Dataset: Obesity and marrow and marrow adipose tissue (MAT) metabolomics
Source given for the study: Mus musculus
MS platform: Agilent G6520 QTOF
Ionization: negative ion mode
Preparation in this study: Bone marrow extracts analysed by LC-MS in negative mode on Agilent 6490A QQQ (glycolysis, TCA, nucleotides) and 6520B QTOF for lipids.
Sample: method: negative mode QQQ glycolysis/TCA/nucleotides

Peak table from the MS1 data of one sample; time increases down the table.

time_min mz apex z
19.26 472.248 5.6e2 -
19.26 671.334 5.4e2 -
19.26 235.923 5.3e2 -
19.26 403.000 5.2e2 -
19.26 502.271 4.7e2 -
19.26 527.276 4.1e2 -
19.27 119.036 5.7e2 -
19.27 419.219 5.2e2 -
19.27 449.288 5.1e2 -
19.27 313.906 4.0e2 -
19.29 663.345 4.9e2 -
19.31 290.909 8.0e2 -
19.31 233.059 5.9e2 -
19.31 430.836 4.7e2 -
19.31 490.802 3.9e2 -
19.31 464.275 3.5e2 -
19.32 529.294 7.3e2 -
19.32 372.869 6.6e2 -
19.32 475.842 3.9e2 -
19.32 421.221 3.6e2 -
19.32 331.106 3.2e2 -
19.34 440.872 5.3e2 -
19.36 338.897 7.2e2 -
19.36 397.864 6.4e2 -
19.37 136.935 5.7e2 -
19.37 326.021 4.2e2 -
19.37 402.994 4.1e2 -
19.39 472.258 6.5e2 -
19.39 430.830 4.3e2 -
19.39 435.280 4.0e2 -
19.39 375.177 3.7e2 -
19.39 368.886 2.9e2 -
19.40 505.276 8.3e2 -
19.40 59.014 8.0e2 -
19.40 350.861 4.5e2 -
19.40 401.194 3.9e2 -
19.42 477.269 6.1e2 -
19.42 395.868 6.1e2 -
19.42 418.224 6.0e2 -
19.42 486.259 5.9e2 -
19.42 485.266 5.4e2 -
19.42 211.931 4.5e2 -
19.42 673.335 4.4e2 -
19.42 253.019 4.3e2 -
19.44 249.112 8.7e2 -
19.44 136.891 5.6e2 -
19.44 491.266 5.5e2 -
19.44 253.216 3.5e2 -
19.44 176.046 3.3e2 -
19.45 422.010 6.9e2 -
19.45 725.112 6.2e2 -
19.45 546.317 6.0e2 -
19.45 418.232 5.8e2 -
19.45 449.294 4.9e2 -
19.45 214.916 4.2e2 -
19.45 261.053 3.3e2 -
19.47 390.254 3.9e2 -
19.49 327.017 8.1e2 -
19.49 348.873 7.2e2 -
19.49 156.942 3.6e2 -
19.49 408.284 3.5e2 -
19.50 446.237 5.5e2 -
19.50 464.266 4.7e2 -
19.50 155.947 4.5e2 -
19.52 339.035 8.3e2 -
19.52 471.264 4.0e2 -
19.54 430.835 5.7e2 -
19.54 198.957 5.7e2 -
19.55 530.317 7.3e2 -
19.55 442.868 6.7e2 -
19.55 531.306 4.9e2 -
19.55 532.316 4.4e2 -
19.55 173.077 3.3e2 -
19.57 348.878 7.0e2 -
19.57 447.272 6.4e2 -
19.57 279.233 6.1e2 -
19.57 527.285 3.3e2 -
19.57 661.369 3.1e2 -
19.59 176.048 5.3e2 -
19.59 435.276 4.2e2 -
19.60 412.825 6.7e2 -
19.60 235.922 4.7e2 -
19.60 331.106 3.6e2 -
19.62 517.280 6.1e2 -
19.64 502.267 6.2e2 -
19.64 270.900 6.1e2 -
19.65 330.923 6.9e2 -
19.65 472.249 6.2e2 -
19.65 474.262 4.4e2 -
19.65 727.358 3.4e2 -
19.67 372.866 6.0e2 -
19.67 233.058 5.7e2 -
19.67 259.921 5.4e2 -
19.67 486.262 4.9e2 -
19.67 326.020 4.8e2 -
19.69 504.295 8.5e2 -
19.69 116.071 6.4e2 -
19.69 464.269 5.6e2 -
19.69 168.988 4.0e2 -
19.69 214.916 3.6e2 -
